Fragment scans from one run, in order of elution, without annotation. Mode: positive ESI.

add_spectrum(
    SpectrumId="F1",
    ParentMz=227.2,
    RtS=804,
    msms={
    66.5: 5,
    67.9: 18,
    86.0: 93,
    90.9: 8,
    100.1: 9,
    136.3: 5,
    139.0: 5,
    153.1: 10,
    170.9: 7,
    181.0: 22,
    182.0: 32,
    182.7: 9,
    191.7: 6,
    198.5: 18,
    199.1: 100,
    200.0: 9,
    208.9: 57,
    210.1: 37
}
)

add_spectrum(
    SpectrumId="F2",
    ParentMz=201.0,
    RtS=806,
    msms={
    110.2: 3,
    111.0: 14,
    127.3: 2,
    128.8: 100,
    146.7: 16,
    164.5: 2,
    183.0: 37,
    187.1: 4,
    193.2: 3,
    200.9: 3
}
)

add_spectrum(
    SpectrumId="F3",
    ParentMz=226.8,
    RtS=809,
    msms={
    67.9: 8,
    86.0: 57,
    98.0: 4,
    100.1: 4,
    116.2: 4,
    117.0: 9,
    136.0: 5,
    141.2: 4,
    142.9: 11,
    152.8: 16,
    154.1: 4,
    158.8: 6,
    171.1: 6,
    182.0: 41,
    199.0: 94,
    209.0: 100,
    210.2: 18,
    220.0: 4
}
)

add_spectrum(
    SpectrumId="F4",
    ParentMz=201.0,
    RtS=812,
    msms={
    100.8: 3,
    110.7: 14,
    119.0: 2,
    128.0: 3,
    128.8: 100,
    146.7: 18,
    152.8: 2,
    173.2: 2,
    182.3: 8,
    182.9: 32,
    201.0: 3
}
)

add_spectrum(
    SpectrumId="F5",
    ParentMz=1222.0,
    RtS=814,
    msms={
    666.0: 9,
    675.0: 5,
    746.5: 12,
    758.0: 7,
    766.1: 20,
    778.2: 35,
    874.8: 11,
    878.7: 22,
    890.0: 21,
    977.9: 56,
    979.0: 21,
    990.1: 100,
    991.0: 17,
    1089.8: 75,
    1090.5: 53,
    1108.1: 9,
    1179.5: 10,
    1221.8: 7
}
)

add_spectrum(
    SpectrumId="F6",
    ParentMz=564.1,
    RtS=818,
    msms={
    246.2: 56,
    323.2: 80,
    332.6: 22,
    383.1: 30,
    389.7: 29,
    410.4: 41,
    411.1: 100,
    411.9: 25,
    421.2: 30,
    437.1: 21,
    452.3: 21,
    486.8: 24,
    517.9: 33,
    519.1: 42,
    520.2: 43,
    527.0: 32,
    546.1: 52,
    547.1: 31
}
)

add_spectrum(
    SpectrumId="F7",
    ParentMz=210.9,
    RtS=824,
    msms={
    70.0: 44,
    85.9: 33,
    111.1: 9,
    127.0: 11,
    128.7: 9,
    140.9: 7,
    149.4: 4,
    154.9: 15,
    156.8: 6,
    157.5: 4,
    165.1: 6,
    167.0: 8,
    178.8: 4,
    181.1: 10,
    183.1: 100,
    192.4: 19,
    193.1: 54,
    194.1: 45
}
)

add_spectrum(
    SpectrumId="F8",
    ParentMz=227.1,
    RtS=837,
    msms={
    67.7: 2,
    85.9: 48,
    97.8: 5,
    100.2: 3,
    112.9: 11,
    114.0: 2,
    136.4: 4,
    152.8: 12,
    164.2: 2,
    179.3: 4,
    181.0: 100,
    182.1: 3,
    199.0: 18,
    206.0: 4,
    208.2: 4,
    209.1: 81,
    210.3: 5,
    226.9: 5
}
)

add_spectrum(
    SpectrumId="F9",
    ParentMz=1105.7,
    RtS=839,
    msms={
    465.4: 4,
    495.3: 8,
    511.4: 6,
    721.2: 4,
    780.7: 4,
    822.3: 12,
    834.3: 5,
    862.6: 6,
    879.4: 65,
    931.6: 13,
    949.3: 7,
    958.5: 8,
    992.4: 5,
    1027.5: 6,
    1045.0: 5,
    1063.3: 10,
    1087.6: 100,
    1088.6: 16
}
)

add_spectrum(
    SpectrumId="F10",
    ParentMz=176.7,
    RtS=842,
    msms={
    62.9: 4,
    107.1: 7,
    107.8: 11,
    119.1: 16,
    121.4: 5,
    135.1: 12,
    144.0: 9,
    147.9: 3,
    148.9: 6,
    152.6: 6,
    158.4: 66,
    159.0: 100,
    176.8: 39
}
)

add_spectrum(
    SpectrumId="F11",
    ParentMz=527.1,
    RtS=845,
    msms={
    262.0: 55,
    295.6: 35,
    357.2: 40,
    396.1: 32,
    399.3: 40,
    407.6: 34,
    434.6: 26,
    447.3: 36,
    449.6: 35,
    471.8: 49,
    482.1: 72,
    486.0: 100,
    491.1: 62,
    498.2: 41,
    499.8: 40,
    509.2: 90,
    515.9: 56,
    517.5: 37
}
)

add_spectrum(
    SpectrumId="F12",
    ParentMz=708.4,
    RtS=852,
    msms={
    411.2: 14,
    472.3: 25,
    498.2: 100,
    499.3: 17,
    500.2: 78,
    501.1: 13,
    577.2: 21,
    581.3: 8,
    597.1: 9,
    619.2: 13,
    632.5: 8,
    645.4: 9,
    646.3: 33,
    647.4: 8,
    664.5: 16,
    690.1: 19,
    691.5: 8,
    708.4: 21
}
)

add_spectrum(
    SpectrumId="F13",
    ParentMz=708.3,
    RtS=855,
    msms={
    465.2: 11,
    472.2: 47,
    498.3: 88,
    499.5: 17,
    500.2: 100,
    501.2: 18,
    539.6: 17,
    555.4: 12,
    577.2: 25,
    596.8: 14,
    597.8: 11,
    605.2: 17,
    619.6: 19,
    646.4: 47,
    647.4: 17,
    690.2: 51,
    691.7: 14,
    708.6: 16
}
)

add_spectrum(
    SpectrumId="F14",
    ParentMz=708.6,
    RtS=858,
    msms={
    351.9: 12,
    411.1: 17,
    419.3: 12,
    472.2: 67,
    473.3: 12,
    498.3: 100,
    499.6: 47,
    500.2: 96,
    501.1: 24,
    516.7: 12,
    555.0: 22,
    577.2: 19,
    605.3: 23,
    646.2: 56,
    665.2: 15,
    681.3: 11,
    690.1: 43,
    691.5: 20
}
)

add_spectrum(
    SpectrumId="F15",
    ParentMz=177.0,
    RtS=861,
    msms={
    119.7: 11,
    132.7: 3,
    135.8: 2,
    148.8: 5,
    158.9: 100,
    165.4: 3,
    176.8: 47
}
)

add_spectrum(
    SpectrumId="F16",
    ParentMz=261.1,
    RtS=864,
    msms={
    107.0: 5,
    114.1: 3,
    114.9: 2,
    119.9: 3,
    136.0: 100,
    143.0: 2,
    147.0: 14,
    155.1: 10,
    188.3: 2,
    212.9: 4,
    215.0: 3,
    215.8: 11,
    217.2: 2,
    218.2: 5,
    233.0: 49,
    237.3: 3,
    244.1: 3,
    249.5: 3
}
)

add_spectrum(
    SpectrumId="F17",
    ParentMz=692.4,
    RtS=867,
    msms={
    326.6: 16,
    411.0: 22,
    431.5: 16,
    433.1: 26,
    492.2: 100,
    493.2: 25,
    501.0: 25,
    553.2: 23,
    580.9: 55,
    589.1: 21,
    593.2: 17,
    596.1: 43,
    623.9: 27,
    631.3: 22,
    646.4: 34,
    648.3: 37,
    674.3: 40,
    675.2: 28
}
)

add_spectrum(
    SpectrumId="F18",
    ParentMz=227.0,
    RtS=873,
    msms={
    67.9: 10,
    69.0: 4,
    84.9: 5,
    86.0: 93,
    95.8: 4,
    113.6: 11,
    136.1: 4,
    152.9: 34,
    162.2: 2,
    166.0: 3,
    170.9: 5,
    180.3: 7,
    181.0: 68,
    183.0: 3,
    197.9: 3,
    199.0: 100,
    209.0: 67,
    210.1: 7
}
)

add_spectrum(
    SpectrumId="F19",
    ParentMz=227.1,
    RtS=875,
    msms={
    68.0: 3,
    69.0: 2,
    85.3: 11,
    86.0: 98,
    112.8: 8,
    114.1: 8,
    125.1: 2,
    136.2: 4,
    152.9: 25,
    180.9: 100,
    181.9: 10,
    198.2: 2,
    199.0: 92,
    208.4: 8,
    209.1: 38,
    210.0: 12,
    220.2: 3,
    227.1: 3
}
)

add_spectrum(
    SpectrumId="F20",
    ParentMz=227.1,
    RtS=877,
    msms={
    68.0: 5,
    69.8: 3,
    86.0: 64,
    96.1: 5,
    98.3: 2,
    152.9: 21,
    154.1: 3,
    158.9: 3,
    180.1: 6,
    181.0: 100,
    181.9: 4,
    182.8: 3,
    198.2: 11,
    198.9: 51,
    208.3: 4,
    209.0: 39
}
)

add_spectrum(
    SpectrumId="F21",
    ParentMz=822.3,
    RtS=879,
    msms={
    498.2: 100,
    499.2: 17,
    525.2: 78,
    526.2: 14,
    555.4: 26,
    562.3: 11,
    586.2: 14,
    614.3: 40,
    615.1: 17,
    668.2: 29,
    733.3: 18,
    760.3: 17,
    761.4: 15,
    765.2: 19,
    778.3: 19,
    785.4: 11,
    803.9: 25,
    804.6: 12
}
)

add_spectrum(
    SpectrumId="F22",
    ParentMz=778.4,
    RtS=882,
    msms={
    357.0: 9,
    396.1: 10,
    422.2: 24,
    454.2: 100,
    511.1: 40,
    535.1: 17,
    569.2: 9,
    574.3: 12,
    592.2: 28,
    611.2: 9,
    624.3: 9,
    647.6: 11,
    721.3: 15,
    727.2: 10,
    734.4: 12,
    743.2: 9,
    759.2: 9,
    760.3: 22
}
)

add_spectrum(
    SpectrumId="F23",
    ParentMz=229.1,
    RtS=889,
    msms={
    70.5: 4,
    85.9: 49,
    87.0: 42,
    128.0: 4,
    128.8: 34,
    140.8: 9,
    145.0: 4,
    146.5: 5,
    151.8: 4,
    153.0: 4,
    154.1: 9,
    180.9: 19,
    182.0: 100,
    183.0: 9,
    200.0: 15,
    201.0: 6,
    209.9: 22,
    211.0: 79
}
)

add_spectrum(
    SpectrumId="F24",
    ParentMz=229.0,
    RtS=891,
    msms={
    86.1: 78,
    87.1: 26,
    111.0: 6,
    125.9: 6,
    128.8: 32,
    146.6: 39,
    152.1: 4,
    152.9: 9,
    154.0: 31,
    181.0: 18,
    182.0: 100,
    183.0: 4,
    193.0: 7,
    198.9: 3,
    200.0: 45,
    208.9: 6,
    210.0: 32,
    211.0: 60
}
)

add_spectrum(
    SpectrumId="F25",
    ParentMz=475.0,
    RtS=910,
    msms={
    223.8: 13,
    264.4: 19,
    266.1: 20,
    305.9: 18,
    338.7: 12,
    358.4: 13,
    398.9: 13,
    416.9: 27,
    420.8: 71,
    423.2: 44,
    430.7: 23,
    434.7: 15,
    438.3: 13,
    446.8: 44,
    456.2: 46,
    458.5: 21,
    471.5: 13,
    474.9: 100
}
)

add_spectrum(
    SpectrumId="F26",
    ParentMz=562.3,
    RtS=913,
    msms={
    197.7: 55,
    244.0: 36,
    301.1: 49,
    308.1: 48,
    336.9: 40,
    345.3: 34,
    351.4: 46,
    393.5: 35,
    464.0: 37,
    466.5: 39,
    505.0: 81,
    508.0: 53,
    516.4: 31,
    525.2: 39,
    533.4: 42,
    534.2: 48,
    543.3: 100,
    544.6: 85
}
)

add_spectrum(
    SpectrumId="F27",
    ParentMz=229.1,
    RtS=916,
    msms={
    67.9: 10,
    86.1: 63,
    87.0: 50,
    128.9: 60,
    135.9: 11,
    140.9: 9,
    146.6: 50,
    153.8: 19,
    154.9: 7,
    171.1: 15,
    182.0: 20,
    182.9: 20,
    198.8: 7,
    200.0: 99,
    201.1: 7,
    209.4: 7,
    210.3: 11,
    210.9: 100
}
)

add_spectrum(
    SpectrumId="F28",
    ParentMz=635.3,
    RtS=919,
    msms={
    319.2: 22,
    449.4: 14,
    450.8: 3,
    498.7: 100,
    508.6: 20,
    521.2: 51,
    525.0: 15,
    549.7: 52,
    562.5: 29,
    564.4: 69,
    572.3: 33,
    591.0: 85,
    617.2: 23,
    633.7: 13
}
)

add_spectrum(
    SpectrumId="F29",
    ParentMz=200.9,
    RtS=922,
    msms={
    101.0: 4,
    110.8: 15,
    127.5: 6,
    128.8: 100,
    146.8: 25,
    159.0: 3,
    176.0: 2,
    181.9: 2,
    182.9: 39
}
)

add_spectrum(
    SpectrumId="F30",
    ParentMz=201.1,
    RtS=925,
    msms={
    101.0: 5,
    110.2: 4,
    110.9: 16,
    128.0: 3,
    128.8: 100,
    146.8: 20,
    164.9: 3,
    182.2: 2,
    182.9: 29
}
)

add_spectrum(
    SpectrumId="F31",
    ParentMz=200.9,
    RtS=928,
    msms={
    110.9: 16,
    128.8: 100,
    146.8: 18,
    158.7: 5,
    164.9: 4,
    171.7: 2,
    174.2: 2,
    176.8: 2,
    182.2: 4,
    182.9: 25
}
)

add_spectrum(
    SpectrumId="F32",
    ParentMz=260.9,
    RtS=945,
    msms={
    80.7: 4,
    86.0: 19,
    119.1: 2,
    120.0: 100,
    120.6: 2,
    169.2: 3,
    170.1: 7,
    174.8: 8,
    186.9: 36,
    214.4: 15,
    215.0: 97,
    219.1: 2,
    231.8: 3,
    232.9: 58,
    236.5: 3,
    242.9: 31,
    244.0: 3,
    260.5: 7
}
)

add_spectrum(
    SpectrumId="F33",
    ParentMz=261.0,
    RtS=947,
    msms={
    85.2: 4,
    86.0: 9,
    120.0: 93,
    147.9: 9,
    169.8: 3,
    186.9: 19,
    210.6: 3,
    215.0: 100,
    215.9: 3,
    232.0: 2,
    233.0: 59,
    243.0: 22
}
)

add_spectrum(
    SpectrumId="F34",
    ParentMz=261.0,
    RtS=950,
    msms={
    85.9: 25,
    120.0: 100,
    170.1: 10,
    186.9: 18,
    205.0: 5,
    214.1: 3,
    214.9: 90,
    215.8: 5,
    225.2: 4,
    232.9: 71,
    242.3: 6,
    243.0: 22,
    244.0: 3
}
)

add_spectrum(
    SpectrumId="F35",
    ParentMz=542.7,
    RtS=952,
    msms={
    226.1: 46,
    273.6: 26,
    359.1: 21,
    387.2: 24,
    396.3: 58,
    409.3: 33,
    410.9: 21,
    414.2: 100,
    428.3: 21,
    446.3: 60,
    463.3: 22,
    472.0: 39,
    485.0: 40,
    499.0: 29,
    507.8: 92,
    515.0: 44,
    524.0: 32,
    525.0: 50
}
)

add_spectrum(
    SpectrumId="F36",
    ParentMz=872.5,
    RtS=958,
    msms={
    492.9: 15,
    544.4: 53,
    554.3: 99,
    555.2: 44,
    572.4: 29,
    590.2: 44,
    591.2: 15,
    630.3: 11,
    647.4: 18,
    670.0: 14,
    674.2: 17,
    691.4: 94,
    692.3: 37,
    719.3: 100,
    720.4: 37,
    815.2: 12,
    854.2: 19,
    855.1: 28
}
)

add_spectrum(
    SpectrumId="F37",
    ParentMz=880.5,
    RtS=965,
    msms={
    468.5: 49,
    501.2: 49,
    535.0: 46,
    593.4: 58,
    596.4: 39,
    672.1: 49,
    710.2: 39,
    717.2: 44,
    723.4: 75,
    770.6: 53,
    781.7: 51,
    835.3: 61,
    836.5: 100,
    845.2: 54,
    861.3: 56,
    862.5: 65,
    864.6: 39,
    880.4: 73
}
)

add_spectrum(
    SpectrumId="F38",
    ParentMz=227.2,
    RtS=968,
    msms={
    70.0: 2,
    85.0: 4,
    85.9: 23,
    100.0: 11,
    107.1: 2,
    109.0: 4,
    114.1: 2,
    117.0: 5,
    124.3: 7,
    135.8: 3,
    142.8: 4,
    152.9: 17,
    170.9: 3,
    181.0: 21,
    199.1: 22,
    209.0: 100,
    210.1: 7,
    226.8: 4
}
)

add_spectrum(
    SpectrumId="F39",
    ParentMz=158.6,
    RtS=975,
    msms={
    70.6: 10,
    71.9: 12,
    88.6: 35,
    96.8: 16,
    106.9: 58,
    114.8: 23,
    124.7: 100,
    128.8: 59,
    130.5: 37,
    131.2: 27,
    135.0: 8,
    135.8: 11,
    139.9: 13,
    140.9: 41,
    141.7: 11,
    146.7: 32,
    147.8: 8,
    148.8: 32
}
)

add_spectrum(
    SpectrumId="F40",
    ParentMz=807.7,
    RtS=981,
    msms={
    449.0: 32,
    474.8: 88,
    487.5: 100,
    504.2: 51,
    537.3: 27,
    583.1: 40,
    637.3: 90,
    651.3: 24,
    692.5: 23,
    694.2: 22,
    721.3: 95,
    723.5: 57,
    739.7: 39,
    750.1: 51,
    751.4: 23,
    761.5: 35,
    764.4: 35,
    789.3: 23
}
)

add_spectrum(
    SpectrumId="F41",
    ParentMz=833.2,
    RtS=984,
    msms={
    255.4: 4,
    415.1: 11,
    424.2: 5,
    431.0: 8,
    539.2: 16,
    549.2: 6,
    555.3: 4,
    589.0: 4,
    599.3: 4,
    652.2: 18,
    656.1: 4,
    658.1: 12,
    666.3: 4,
    680.1: 17,
    684.2: 100,
    702.3: 31,
    716.6: 5,
    815.3: 36
}
)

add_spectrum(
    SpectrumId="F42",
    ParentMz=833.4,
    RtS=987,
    msms={
    283.9: 14,
    415.0: 11,
    431.0: 14,
    459.1: 8,
    539.3: 13,
    549.3: 30,
    555.5: 13,
    589.2: 13,
    652.2: 15,
    658.4: 13,
    668.0: 8,
    674.3: 13,
    684.2: 100,
    685.3: 24,
    702.3: 27,
    703.2: 12,
    797.3: 18,
    815.3: 41
}
)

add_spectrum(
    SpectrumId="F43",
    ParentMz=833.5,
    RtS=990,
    msms={
    385.1: 6,
    415.1: 11,
    460.2: 9,
    487.1: 7,
    539.3: 10,
    549.3: 11,
    567.1: 10,
    652.2: 23,
    658.3: 6,
    674.2: 10,
    680.4: 19,
    684.2: 100,
    702.2: 39,
    703.4: 10,
    765.4: 7,
    797.3: 10,
    814.6: 7,
    815.3: 29
}
)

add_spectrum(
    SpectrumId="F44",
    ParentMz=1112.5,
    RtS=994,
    msms={
    354.8: 11,
    416.2: 44,
    550.1: 39,
    640.0: 19,
    679.4: 68,
    697.2: 100,
    792.4: 14,
    830.4: 39,
    867.6: 9,
    880.9: 26,
    919.9: 21,
    958.0: 12,
    989.3: 20,
    1009.5: 20,
    1037.6: 76,
    1055.4: 18,
    1068.8: 12,
    1094.6: 11
}
)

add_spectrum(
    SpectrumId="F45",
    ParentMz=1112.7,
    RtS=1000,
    msms={
    597.5: 10,
    646.7: 16,
    678.6: 15,
    679.3: 34,
    697.1: 22,
    812.3: 17,
    830.2: 100,
    849.7: 23,
    879.9: 12,
    887.2: 24,
    938.3: 32,
    958.6: 17,
    1009.2: 15,
    1019.5: 18,
    1036.8: 12,
    1037.6: 27,
    1051.8: 20,
    1076.0: 16
}
)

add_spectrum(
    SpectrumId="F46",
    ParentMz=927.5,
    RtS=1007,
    msms={
    417.5: 21,
    531.5: 20,
    603.1: 37,
    676.8: 36,
    743.5: 32,
    759.4: 84,
    776.9: 20,
    810.9: 41,
    822.4: 37,
    825.4: 35,
    838.3: 34,
    853.5: 43,
    880.6: 38,
    881.3: 29,
    896.0: 20,
    898.7: 49,
    907.5: 28,
    908.3: 100
}
)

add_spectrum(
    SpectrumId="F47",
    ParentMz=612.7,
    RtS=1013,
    msms={
    341.0: 27,
    369.2: 34,
    381.1: 20,
    382.3: 35,
    438.2: 25,
    442.4: 70,
    455.9: 29,
    483.5: 19,
    498.7: 22,
    538.2: 25,
    556.6: 18,
    559.4: 25,
    568.3: 22,
    576.2: 22,
    577.1: 35,
    577.9: 21,
    594.4: 26,
    595.1: 100
}
)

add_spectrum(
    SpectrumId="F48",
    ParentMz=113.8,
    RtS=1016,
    msms={
    67.5: 38,
    85.6: 10,
    95.0: 19,
    96.0: 82,
    101.2: 100
}
)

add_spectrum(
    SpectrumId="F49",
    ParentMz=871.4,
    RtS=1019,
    msms={
    312.4: 54,
    388.4: 31,
    425.4: 27,
    458.1: 29,
    584.2: 47,
    647.6: 24,
    664.8: 41,
    711.6: 30,
    714.1: 25,
    717.8: 48,
    719.0: 36,
    802.8: 31,
    825.9: 89,
    830.9: 47,
    832.7: 39,
    841.2: 28,
    853.1: 53,
    854.1: 100
}
)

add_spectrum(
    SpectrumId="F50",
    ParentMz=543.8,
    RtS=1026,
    msms={
    208.0: 23,
    296.3: 17,
    332.0: 14,
    353.9: 14,
    373.1: 12,
    381.6: 11,
    414.8: 13,
    446.4: 9,
    447.4: 9,
    468.5: 17,
    475.4: 15,
    488.6: 11,
    495.3: 9,
    498.1: 32,
    499.3: 20,
    515.1: 20,
    517.1: 100,
    535.4: 10
}
)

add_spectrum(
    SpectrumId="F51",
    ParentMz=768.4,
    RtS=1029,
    msms={
    505.2: 66,
    507.1: 42,
    520.1: 72,
    557.4: 52,
    564.0: 100,
    566.4: 49,
    586.2: 65,
    590.8: 86,
    599.4: 67,
    642.1: 63,
    653.7: 48,
    706.4: 78,
    724.3: 62,
    738.5: 85,
    749.4: 33,
    750.4: 51,
    751.3: 55,
    768.4: 38
}
)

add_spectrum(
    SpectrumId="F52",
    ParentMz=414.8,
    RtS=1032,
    msms={
    199.1: 25,
    226.9: 45,
    243.7: 21,
    276.0: 31,
    283.1: 21,
    299.0: 20,
    302.0: 100,
    342.2: 23,
    343.8: 35,
    344.7: 82,
    377.0: 16,
    386.0: 30,
    387.0: 42,
    396.1: 28,
    397.3: 41,
    399.0: 23,
    399.8: 25,
    414.8: 26
}
)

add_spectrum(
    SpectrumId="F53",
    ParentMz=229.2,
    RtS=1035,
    msms={
    70.8: 6,
    86.1: 3,
    100.9: 4,
    110.8: 9,
    119.2: 7,
    127.7: 5,
    128.8: 96,
    138.8: 8,
    140.7: 31,
    146.9: 77,
    175.1: 3,
    179.2: 5,
    192.9: 46,
    200.0: 5,
    200.7: 3,
    210.4: 65,
    211.0: 100,
    229.3: 6
}
)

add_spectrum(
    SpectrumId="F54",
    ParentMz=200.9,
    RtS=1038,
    msms={
    100.9: 6,
    106.8: 2,
    110.9: 22,
    128.3: 31,
    128.9: 100,
    146.7: 29,
    152.8: 6,
    158.4: 5,
    177.1: 7,
    182.9: 48,
    200.9: 3
}
)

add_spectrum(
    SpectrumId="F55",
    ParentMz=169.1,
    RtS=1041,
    msms={
    70.1: 8,
    81.1: 14,
    92.1: 3,
    92.9: 32,
    113.2: 12,
    122.1: 10,
    140.6: 7,
    141.4: 7,
    143.3: 11,
    169.2: 100
}
)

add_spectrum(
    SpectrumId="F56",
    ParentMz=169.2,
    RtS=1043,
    msms={
    92.0: 16,
    93.0: 10,
    140.7: 3,
    154.8: 43,
    169.2: 100
}
)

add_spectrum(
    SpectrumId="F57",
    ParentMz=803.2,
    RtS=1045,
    msms={
    242.2: 3,
    283.8: 3,
    318.1: 5,
    355.0: 5,
    358.1: 4,
    373.1: 100,
    385.9: 6,
    403.0: 20,
    431.1: 10,
    486.2: 4,
    544.1: 3,
    570.1: 4,
    573.1: 4,
    601.1: 13,
    656.1: 6,
    698.3: 3,
    781.3: 3,
    785.4: 18
}
)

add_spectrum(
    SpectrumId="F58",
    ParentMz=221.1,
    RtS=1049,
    msms={
    86.7: 7,
    99.0: 11,
    104.8: 7,
    116.8: 5,
    120.0: 11,
    121.0: 14,
    128.8: 16,
    172.8: 49,
    175.0: 12,
    177.9: 8,
    184.7: 22,
    191.9: 8,
    193.0: 5,
    202.8: 100,
    204.1: 23,
    205.1: 8,
    207.2: 4,
    220.7: 8
}
)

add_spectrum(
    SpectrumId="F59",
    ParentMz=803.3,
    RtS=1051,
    msms={
    284.0: 9,
    317.8: 5,
    373.0: 100,
    402.9: 10,
    425.2: 3,
    431.0: 22,
    449.4: 4,
    486.0: 7,
    520.2: 6,
    541.5: 5,
    561.6: 6,
    601.2: 12,
    656.3: 10,
    666.3: 7,
    734.4: 8,
    757.5: 4,
    774.5: 7,
    785.3: 17
}
)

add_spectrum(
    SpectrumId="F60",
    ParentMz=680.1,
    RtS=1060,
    msms={
    337.1: 25,
    435.2: 34,
    452.2: 28,
    466.1: 68,
    494.6: 21,
    512.7: 18,
    534.3: 20,
    535.1: 67,
    563.9: 32,
    567.4: 35,
    587.0: 28,
    597.3: 25,
    622.1: 22,
    637.5: 100,
    650.4: 75,
    651.2: 25,
    661.4: 32,
    669.2: 39
}
)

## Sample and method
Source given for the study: lichen-associated bacterial communities
Instrument: Ion trap LC/MS Thermo
Preparation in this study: Bacterial extracts analysed by LC-MS on a Thermo ion trap instrument in positive ionisation mode.
Method: positive mode, ion trap LC-MS
Data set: lichen-associated bacterial communities extracts positive mode
